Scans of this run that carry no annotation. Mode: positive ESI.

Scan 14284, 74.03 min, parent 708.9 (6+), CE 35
692.5:19, 781.6:38, 798.2:37, 802.2:29, 821.6:17, 827.7:16, 951.8:18, 976.6:58, 1001.5:32, 1910.8:56, 1972.5:31, 1989.1:17, 1995.1:44, 1998.7:100

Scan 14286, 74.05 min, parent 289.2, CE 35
176.3:4, 202.9:4, 258.2:5, 271.1:100, 272.1:6

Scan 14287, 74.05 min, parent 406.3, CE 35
333.4:9, 345.5:5, 360.4:100, 362.4:8

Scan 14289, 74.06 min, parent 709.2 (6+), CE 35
686.7:63, 692.4:46, 761.6:67, 781.3:65, 795.2:45, 798.4:45, 802.1:67, 828.0:39, 976.5:100, 977.2:52, 1001.4:61, 1908.2:63, 1957.5:55, 1978.1:71

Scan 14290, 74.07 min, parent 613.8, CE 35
294.4:33, 296.0:25, 323.2:33, 380.6:93, 419.2:84, 551.2:22, 551.9:41, 553.5:27, 567.7:20, 569.3:57, 571.3:35, 578.2:100, 597.4:58, 599.1:22

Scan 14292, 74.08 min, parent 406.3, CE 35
333.5:8, 345.4:5, 360.4:100, 362.5:9

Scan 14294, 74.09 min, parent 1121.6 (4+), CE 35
990.1:11, 1008.6:26, 1195.8:36, 1348.3:9, 1915.8:17, 1955.4:66, 1956.1:13, 1962.3:11, 1964.4:10, 1966.5:20, 1975.1:25, 1978.8:67, 1984.5:36, 1987.8:100

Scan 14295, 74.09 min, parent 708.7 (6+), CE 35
692.1:50, 692.8:48, 761.9:98, 781.6:49, 796.1:67, 798.3:41, 801.3:52, 802.0:42, 821.5:47, 951.8:36, 976.5:100, 1001.6:84, 1925.4:39, 1976.4:99

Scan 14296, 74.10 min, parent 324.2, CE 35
268.1:100

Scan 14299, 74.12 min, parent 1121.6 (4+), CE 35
1801.9:10, 1898.5:33, 1922.4:6, 1939.0:6, 1948.4:15, 1950.0:8, 1955.1:6, 1961.8:7, 1963.8:54, 1971.6:28, 1976.0:5, 1987.5:6, 1992.0:20, 1995.1:100

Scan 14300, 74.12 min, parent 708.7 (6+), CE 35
692.5:19, 761.8:23, 776.4:17, 784.8:21, 799.0:18, 802.0:22, 976.8:21, 1889.3:25, 1917.9:26, 1949.6:45, 1959.5:58, 1974.4:100, 1979.3:27, 1985.3:17

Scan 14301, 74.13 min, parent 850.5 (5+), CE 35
941.0:7, 951.8:7, 976.6:6, 1001.1:8, 1002.2:6, 1902.7:8, 1910.6:6, 1921.1:6, 1922.0:11, 1995.9:12, 1997.9:100, 1999.6:30

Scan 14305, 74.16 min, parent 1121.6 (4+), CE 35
1070.7:13, 1196.1:16, 1247.9:17, 1868.1:19, 1882.7:11, 1897.5:16, 1902.7:27, 1928.8:32, 1975.0:55, 1977.8:16, 1984.4:29, 1986.9:17, 1989.7:100, 1991.3:19

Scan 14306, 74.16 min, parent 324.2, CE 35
268.2:100

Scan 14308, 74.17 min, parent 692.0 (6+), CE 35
729.6:15, 733.2:39, 733.9:21, 775.8:16, 778.5:46, 781.7:100, 805.2:18, 952.1:16, 1806.9:24, 1873.7:28, 1891.0:38, 1964.5:21, 1970.6:57, 1989.7:99

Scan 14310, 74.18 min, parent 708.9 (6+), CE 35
692.3:20, 761.7:12, 781.7:13, 798.4:14, 801.6:25, 976.7:17, 1888.6:28, 1939.9:12, 1949.9:14, 1964.4:50, 1973.1:63, 1975.8:31, 1986.1:48, 1987.4:100

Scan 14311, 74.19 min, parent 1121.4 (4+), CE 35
990.1:21, 1008.4:27, 1064.4:18, 1151.9:27, 1195.8:48, 1248.1:47, 1348.5:100, 1418.3:26, 1813.8:54, 1944.5:55, 1954.3:17, 1972.7:19, 1986.8:18, 1994.2:18

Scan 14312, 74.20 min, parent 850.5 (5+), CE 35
833.6:14, 919.5:21, 952.1:38, 969.6:24, 976.5:100, 1001.3:60, 1002.1:16, 1002.8:18, 1958.9:28, 1961.0:83, 1965.1:33, 1968.8:14, 1973.6:31, 1993.2:16

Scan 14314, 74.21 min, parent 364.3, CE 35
146.9:10, 176.9:7, 185.1:8, 191.5:10, 197.3:13, 215.1:12, 259.4:9, 279.5:15, 305.1:14, 306.4:12, 315.0:11, 346.2:100, 347.1:28, 355.9:9

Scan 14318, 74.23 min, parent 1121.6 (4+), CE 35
1008.3:12, 1064.1:12, 1092.7:12, 1152.0:11, 1248.1:36, 1348.4:30, 1418.5:11, 1610.2:11, 1931.6:13, 1962.7:17, 1967.7:44, 1990.0:51, 1997.9:100, 1998.5:48

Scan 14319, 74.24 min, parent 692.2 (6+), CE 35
651.5:23, 733.2:28, 756.1:34, 761.5:23, 778.1:100, 781.4:55, 782.2:27, 807.7:52, 1953.5:39, 1961.7:28, 1967.8:28, 1981.5:78, 1984.0:26, 1987.9:19

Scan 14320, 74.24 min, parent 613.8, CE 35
291.3:16, 299.1:16, 348.6:16, 350.0:14, 369.2:14, 432.4:19, 447.7:15, 481.2:30, 578.9:26, 585.7:21, 595.3:100, 596.6:30, 604.0:20, 605.8:23

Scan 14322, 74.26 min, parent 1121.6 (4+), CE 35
1248.4:6, 1348.1:6, 1348.7:7, 1834.9:8, 1836.0:4, 1855.8:5, 1957.1:5, 1975.5:100, 1976.7:36, 1980.2:5, 1986.8:5, 1989.6:8, 1993.7:8, 1995.2:20

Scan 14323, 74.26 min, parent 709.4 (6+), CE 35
700.5:38, 761.7:42, 764.1:49, 776.1:44, 781.5:100, 794.9:36, 795.7:78, 798.8:41, 801.6:100, 951.9:43, 977.0:67, 1971.0:53, 1981.3:82, 1994.5:54

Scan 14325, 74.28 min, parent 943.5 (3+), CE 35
844.2:100, 877.0:13, 1217.3:13, 1256.5:11, 1265.6:52, 1266.2:18, 1279.1:25, 1920.3:11, 1982.1:19, 1982.8:19, 1985.4:12, 1991.6:64, 1996.9:29, 1999.7:51

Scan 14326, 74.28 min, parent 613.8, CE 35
317.3:24, 411.0:33, 419.2:37, 438.4:24, 483.4:43, 533.3:23, 538.6:25, 548.1:100, 552.8:33, 555.6:27, 567.1:29, 575.1:28, 595.4:75, 596.5:61

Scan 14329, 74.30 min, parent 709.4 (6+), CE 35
692.0:33, 693.0:33, 761.8:100, 776.0:32, 776.8:27, 781.4:48, 782.1:25, 795.7:48, 798.3:74, 802.0:95, 951.8:29, 976.5:82, 977.5:36, 1001.4:57

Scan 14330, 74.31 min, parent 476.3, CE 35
335.4:22, 336.3:100, 459.1:12

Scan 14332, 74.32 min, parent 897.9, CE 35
586.1:5, 711.4:6, 715.6:6, 720.5:8, 792.9:11, 799.6:5, 835.2:8, 848.8:11, 851.7:14, 859.7:13, 862.7:12, 863.9:16, 868.3:28, 874.2:100

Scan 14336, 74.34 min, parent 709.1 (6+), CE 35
692.3:58, 699.2:36, 761.8:52, 775.9:35, 781.2:53, 781.8:55, 795.7:100, 798.5:80, 801.4:99, 802.2:77, 976.3:92, 1001.3:82, 1952.4:39, 1973.1:42

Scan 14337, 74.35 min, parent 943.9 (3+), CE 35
844.1:100, 844.8:33, 877.1:14, 1265.6:61, 1266.4:27, 1278.8:22, 1279.5:19, 1382.0:12, 1950.9:37, 1972.8:13, 1977.2:13, 1986.4:14, 1990.1:30, 1992.7:22

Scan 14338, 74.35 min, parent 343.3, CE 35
307.2:6, 324.7:8, 325.4:100

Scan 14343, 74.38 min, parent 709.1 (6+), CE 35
692.5:70, 761.7:39, 781.5:75, 795.0:28, 798.0:39, 801.5:49, 802.2:45, 817.2:31, 827.9:30, 951.8:31, 976.5:38, 1001.3:27, 1962.0:33, 1992.1:100

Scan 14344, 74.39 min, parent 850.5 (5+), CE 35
919.8:18, 941.9:10, 951.4:14, 969.8:11, 976.4:34, 997.3:11, 1001.2:27, 1001.9:16, 1936.6:24, 1958.4:55, 1976.9:100, 1979.6:22, 1991.6:53, 1992.7:71

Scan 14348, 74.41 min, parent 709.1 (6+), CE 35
683.8:49, 692.2:49, 761.5:64, 776.4:46, 781.1:60, 781.7:56, 795.2:42, 798.5:61, 801.6:71, 976.3:80, 1001.3:44, 1903.5:52, 1968.9:90, 1976.1:100

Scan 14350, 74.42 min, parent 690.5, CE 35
282.4:13, 409.1:24, 497.3:30, 519.7:18, 534.5:26, 541.3:16, 596.5:14, 599.6:18, 631.5:27, 654.1:50, 664.9:20, 671.1:24, 672.0:100, 672.9:44

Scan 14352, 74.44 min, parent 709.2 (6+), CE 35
692.4:53, 761.6:27, 795.4:38, 798.5:22, 801.7:41, 976.4:57, 1001.5:43, 1913.8:28, 1964.0:79, 1967.2:36, 1980.0:24, 1991.6:20, 1994.4:100, 1999.4:22

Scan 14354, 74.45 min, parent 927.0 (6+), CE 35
790.3:35, 818.5:41, 880.5:53, 901.5:36, 981.5:100, 1930.2:43, 1942.6:41, 1945.2:51, 1962.1:54, 1965.1:57, 1978.4:55, 1985.4:40, 1988.7:67, 1998.5:55

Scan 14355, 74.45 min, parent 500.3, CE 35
359.2:37, 360.3:100, 482.7:9, 483.5:14

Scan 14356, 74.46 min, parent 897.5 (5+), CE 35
868.4:16, 1008.4:20, 1847.1:12, 1920.3:40, 1928.5:41, 1933.8:100, 1957.7:15, 1959.7:26, 1961.1:13, 1962.1:15, 1975.2:13, 1984.0:23, 1995.5:77, 1996.6:14

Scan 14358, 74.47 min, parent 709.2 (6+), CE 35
701.0:20, 761.7:47, 764.3:22, 801.9:82, 822.5:20, 951.6:24, 976.3:48, 1001.6:43, 1912.6:51, 1938.6:34, 1953.6:41, 1978.2:64, 1995.8:41, 1999.0:100

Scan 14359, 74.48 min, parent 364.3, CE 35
149.3:18, 185.0:17, 195.4:29, 197.3:44, 203.2:20, 271.1:17, 292.2:39, 303.2:18, 304.1:14, 315.2:25, 328.2:38, 345.9:100, 346.6:28, 347.3:26

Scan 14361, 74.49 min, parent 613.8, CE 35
271.4:12, 283.2:10, 298.1:14, 302.3:11, 315.5:9, 427.2:9, 430.4:11, 435.5:15, 443.5:10, 466.2:9, 503.4:10, 588.3:30, 595.5:100, 596.6:30

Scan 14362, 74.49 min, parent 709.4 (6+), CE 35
692.3:55, 772.6:39, 776.7:28, 781.6:81, 789.8:27, 795.2:28, 801.8:100, 821.7:38, 951.6:37, 971.9:29, 976.6:40, 977.2:37, 1001.1:42, 1988.5:93

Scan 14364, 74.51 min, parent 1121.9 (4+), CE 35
890.1:12, 1008.5:15, 1063.9:20, 1194.7:13, 1247.8:27, 1348.5:16, 1928.3:100, 1942.9:12, 1944.4:18, 1950.8:73, 1968.9:22, 1987.8:19, 1994.1:27, 1998.4:13

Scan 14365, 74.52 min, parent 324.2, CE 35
268.2:100

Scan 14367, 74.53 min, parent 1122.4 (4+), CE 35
1064.1:33, 1195.9:43, 1248.2:100, 1348.5:57, 1418.9:51, 1875.5:81, 1883.7:62, 1921.9:34, 1947.2:31, 1950.8:33, 1968.1:51, 1977.5:68, 1991.9:32, 1997.9:55

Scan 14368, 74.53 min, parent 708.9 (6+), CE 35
761.7:41, 775.9:29, 781.5:43, 798.4:37, 799.1:28, 801.8:100, 952.0:33, 976.6:83, 1001.3:30, 1974.3:32, 1978.7:52, 1988.7:34, 1990.8:32, 1999.9:61

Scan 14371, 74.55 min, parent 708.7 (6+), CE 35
692.6:44, 775.9:53, 781.7:39, 795.4:71, 801.4:45, 802.2:68, 827.7:41, 951.7:98, 976.7:100, 1001.7:49, 1901.4:38, 1956.0:36, 1989.2:36, 1995.2:57

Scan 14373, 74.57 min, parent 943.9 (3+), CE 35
844.3:100, 877.2:24, 1216.8:20, 1265.5:65, 1266.3:39, 1279.1:25, 1905.0:26, 1923.6:16, 1971.4:18, 1974.5:32, 1981.9:32, 1985.5:50, 1986.8:60, 1992.0:52

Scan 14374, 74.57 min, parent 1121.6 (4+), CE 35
990.2:8, 1063.9:10, 1897.3:8, 1917.8:21, 1922.1:9, 1924.8:21, 1936.2:100, 1957.5:10, 1960.1:48, 1965.7:10, 1975.4:8, 1989.8:16, 1995.3:36, 1997.9:13

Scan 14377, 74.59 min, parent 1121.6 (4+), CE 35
990.2:28, 1008.3:22, 1092.0:29, 1152.1:27, 1195.8:34, 1512.3:22, 1885.9:52, 1911.3:24, 1933.3:23, 1959.0:100, 1973.5:46, 1977.4:39, 1978.6:26, 1999.3:70

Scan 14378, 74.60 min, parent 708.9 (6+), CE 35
686.7:18, 690.4:15, 691.9:18, 776.0:13, 781.4:43, 795.3:17, 798.2:21, 801.8:37, 827.8:35, 853.3:13, 952.0:14, 976.7:42, 1001.3:17, 1958.1:100

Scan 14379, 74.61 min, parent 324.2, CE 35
268.2:100

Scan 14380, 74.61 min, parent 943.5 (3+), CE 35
844.3:100, 1265.6:65, 1266.4:15, 1278.8:8, 1279.7:9, 1913.3:10, 1936.8:9, 1950.2:44, 1951.7:13, 1962.6:15, 1968.7:20, 1971.6:36, 1980.2:25, 1981.8:24

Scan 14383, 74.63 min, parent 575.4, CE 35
229.3:21, 238.8:9, 263.0:10, 298.5:12, 304.4:38, 409.3:18, 426.1:22, 427.4:7, 429.2:27, 445.2:26, 535.0:38, 539.1:19, 557.1:100, 559.5:5

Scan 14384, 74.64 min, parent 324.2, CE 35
212.2:5, 268.2:100

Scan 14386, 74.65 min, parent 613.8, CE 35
240.1:17, 271.2:18, 342.3:14, 381.5:10, 427.3:10, 491.3:28, 493.1:16, 517.1:16, 533.3:13, 549.0:15, 577.5:28, 588.8:12, 595.4:100, 596.5:55

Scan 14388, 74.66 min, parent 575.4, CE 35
239.0:11, 277.2:7, 427.4:10, 445.4:12, 446.3:9, 497.5:14, 512.1:20, 515.4:7, 530.2:14, 536.6:20, 539.4:21, 550.6:11, 556.2:10, 557.3:100

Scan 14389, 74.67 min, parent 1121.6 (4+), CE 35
1008.8:76, 1092.4:41, 1196.0:44, 1248.4:100, 1267.2:22, 1348.6:38, 1418.7:28, 1512.3:27, 1695.6:19, 1821.4:23, 1875.4:45, 1934.3:28, 1969.0:29, 1974.8:68

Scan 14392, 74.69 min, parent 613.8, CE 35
297.5:15, 305.3:16, 385.9:18, 427.4:17, 452.6:13, 491.3:12, 540.3:15, 551.1:16, 554.3:12, 577.2:19, 595.2:100, 596.2:35, 596.9:14, 598.1:31

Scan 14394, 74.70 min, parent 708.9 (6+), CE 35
776.2:43, 778.3:49, 781.5:53, 795.0:53, 827.7:49, 976.6:89, 1860.1:47, 1892.9:45, 1963.8:100, 1975.7:75, 1979.6:50, 1982.7:99, 1990.6:40, 1996.2:70

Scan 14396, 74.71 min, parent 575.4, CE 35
275.3:13, 357.3:14, 403.3:13, 409.4:12, 432.6:6, 444.3:20, 445.7:19, 447.6:14, 463.4:5, 467.5:9, 529.4:14, 539.2:8, 540.1:19, 557.4:100

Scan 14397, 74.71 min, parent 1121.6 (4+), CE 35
990.1:32, 1008.8:37, 1064.3:45, 1248.1:55, 1348.4:100, 1512.0:37, 1860.1:35, 1915.3:40, 1944.5:35, 1956.2:41, 1967.1:77, 1973.8:45, 1992.7:68, 1993.4:40

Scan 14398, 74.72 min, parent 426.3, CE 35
197.5:4, 285.2:22, 286.2:21, 408.2:38, 409.2:100

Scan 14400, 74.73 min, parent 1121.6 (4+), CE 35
1196.1:21, 1348.5:21, 1856.9:19, 1931.9:36, 1934.3:100, 1939.3:21, 1944.3:27, 1950.2:24, 1957.8:54, 1976.3:75, 1981.8:51, 1993.3:45, 1994.5:100, 1995.1:25

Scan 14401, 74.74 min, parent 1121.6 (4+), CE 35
1858.0:28, 1879.3:41, 1909.8:28, 1941.8:26, 1949.8:100, 1955.8:28, 1956.9:62, 1958.9:25, 1969.3:55, 1971.0:36, 1982.6:48, 1983.8:84, 1988.3:31, 1996.3:24

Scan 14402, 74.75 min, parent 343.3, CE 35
297.2:5, 307.0:5, 325.3:100

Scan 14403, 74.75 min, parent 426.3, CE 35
285.2:13, 286.4:29, 408.3:36, 409.3:100, 410.5:4

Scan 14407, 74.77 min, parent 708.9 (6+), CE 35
686.7:37, 692.3:39, 761.6:69, 762.2:34, 795.9:73, 798.2:40, 801.7:54, 865.1:43, 1001.1:58, 1925.0:36, 1984.9:63, 1989.2:100, 1996.0:49, 1999.2:55

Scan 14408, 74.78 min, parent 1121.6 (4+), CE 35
1008.5:27, 1064.2:31, 1074.1:35, 1152.8:23, 1196.0:71, 1248.2:100, 1348.5:42, 1854.4:29, 1877.8:26, 1884.7:23, 1925.7:88, 1985.6:36, 1987.2:36, 1993.3:51

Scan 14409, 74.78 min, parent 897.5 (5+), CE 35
874.0:23, 1184.9:10, 1899.8:25, 1904.5:8, 1911.4:8, 1943.0:11, 1950.1:13, 1960.7:40, 1975.2:27, 1978.8:100, 1983.6:12, 1984.9:26, 1986.9:7, 1989.9:7

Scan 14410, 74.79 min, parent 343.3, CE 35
325.3:100

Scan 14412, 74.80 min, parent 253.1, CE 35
129.0:10, 151.0:100, 152.0:10, 166.8:7, 193.2:20, 197.1:7, 207.1:5, 210.2:5, 217.2:13, 225.2:11, 235.1:35, 238.0:42, 239.2:4, 253.2:53

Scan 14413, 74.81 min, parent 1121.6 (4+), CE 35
1909.6:100, 1946.7:35, 1950.2:33, 1958.1:17, 1959.3:82, 1971.3:46, 1975.1:43, 1979.8:18, 1984.4:70, 1987.2:21, 1990.3:80, 1995.9:31, 1997.8:20, 1998.9:20

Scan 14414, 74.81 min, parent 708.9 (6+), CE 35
761.7:63, 781.2:75, 795.7:37, 798.3:45, 801.5:100, 827.8:34, 951.8:57, 976.7:69, 1001.3:46, 1954.9:64, 1960.3:60, 1962.9:86, 1981.4:67, 1994.6:91

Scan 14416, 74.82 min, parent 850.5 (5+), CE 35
951.9:16, 976.4:73, 1001.3:100, 1855.4:19, 1893.7:24, 1932.9:46, 1940.3:17, 1968.0:30, 1968.9:23, 1969.8:31, 1991.5:22, 1992.6:49, 1994.1:35, 1999.4:17

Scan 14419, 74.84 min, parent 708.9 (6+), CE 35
761.7:23, 781.2:21, 801.5:19, 802.2:26, 1001.5:23, 1860.8:23, 1960.9:19, 1968.1:17, 1976.3:23, 1977.7:100, 1987.9:59, 1989.0:85, 1992.2:42, 1994.0:31

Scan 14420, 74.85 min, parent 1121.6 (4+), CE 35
1008.5:34, 1064.2:26, 1195.8:31, 1248.0:42, 1348.4:46, 1418.7:19, 1512.2:18, 1860.9:25, 1960.1:34, 1962.3:30, 1971.3:34, 1979.9:100, 1993.4:43, 1998.3:46

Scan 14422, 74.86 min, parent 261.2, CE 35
183.0:5, 206.0:10, 207.1:8, 218.2:5, 219.2:4, 225.1:49, 243.0:100

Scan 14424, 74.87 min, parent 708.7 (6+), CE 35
761.4:19, 781.3:25, 795.1:35, 798.3:39, 801.4:16, 802.2:29, 940.8:18, 952.1:20, 976.5:47, 977.2:19, 1943.5:22, 1964.2:46, 1982.3:19, 1986.1:100

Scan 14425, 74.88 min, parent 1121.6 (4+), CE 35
1861.3:13, 1892.7:27, 1907.5:22, 1923.8:28, 1935.7:18, 1942.3:27, 1958.9:16, 1972.4:14, 1976.0:13, 1978.6:100, 1983.0:14, 1985.5:13, 1993.1:16, 1998.8:20

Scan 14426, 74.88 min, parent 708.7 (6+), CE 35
673.9:36, 692.4:55, 776.3:38, 781.4:64, 795.5:40, 799.0:42, 802.1:63, 828.0:50, 951.9:39, 976.7:100, 1001.5:70, 1919.2:42, 1982.3:40, 1999.4:52

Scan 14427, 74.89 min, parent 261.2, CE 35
122.9:5, 135.9:5, 219.2:4, 225.1:22, 233.2:26, 242.9:100, 243.8:8

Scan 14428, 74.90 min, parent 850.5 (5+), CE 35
951.7:23, 969.7:13, 976.8:68, 990.4:21, 1001.5:79, 1860.6:40, 1938.4:24, 1961.4:20, 1980.0:32, 1985.6:13, 1989.8:19, 1992.6:15, 1996.4:24, 1998.1:100

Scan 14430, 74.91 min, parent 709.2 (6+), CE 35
733.1:33, 781.4:95, 795.8:60, 798.4:52, 801.4:38, 802.1:72, 940.2:34, 951.8:53, 976.3:63, 1001.6:45, 1940.9:100, 1983.5:85, 1984.5:68, 1994.0:38

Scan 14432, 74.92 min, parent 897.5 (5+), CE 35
874.1:12, 1064.3:11, 1915.9:10, 1949.8:100, 1951.6:16, 1962.0:9, 1964.6:14, 1965.9:35, 1976.7:85, 1977.4:36, 1980.6:24, 1987.9:10, 1992.2:14, 1995.5:24

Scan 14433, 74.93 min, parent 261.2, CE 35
136.1:6, 183.1:24, 206.1:7, 207.1:6, 215.2:14, 216.3:8, 219.2:5, 225.1:18, 233.1:9, 243.1:100

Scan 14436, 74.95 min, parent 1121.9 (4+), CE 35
1248.0:6, 1845.5:5, 1912.6:6, 1920.7:11, 1954.4:7, 1958.7:7, 1964.4:16, 1966.9:5, 1975.4:7, 1980.7:7, 1981.6:5, 1996.0:8, 1996.8:100, 1998.6:5

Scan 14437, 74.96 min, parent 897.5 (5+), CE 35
831.1:11, 874.3:33, 1008.7:16, 1902.8:14, 1943.8:32, 1945.3:14, 1953.5:16, 1956.3:25, 1957.3:40, 1963.3:12, 1969.5:76, 1980.4:16, 1983.2:100, 1994.3:12

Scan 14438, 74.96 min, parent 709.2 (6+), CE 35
753.6:21, 761.9:21, 798.6:31, 802.3:14, 821.4:15, 883.0:16, 951.6:27, 977.0:31, 1001.3:44, 1833.5:12, 1949.1:12, 1957.8:25, 1988.8:38, 1990.7:100

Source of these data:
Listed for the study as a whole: food metagenome, blank sample
Mass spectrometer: LTQ-FT (Thermo Fisher Scientific)
Sample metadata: food: Cheese (Parmesan); organism: food metagenome
Title: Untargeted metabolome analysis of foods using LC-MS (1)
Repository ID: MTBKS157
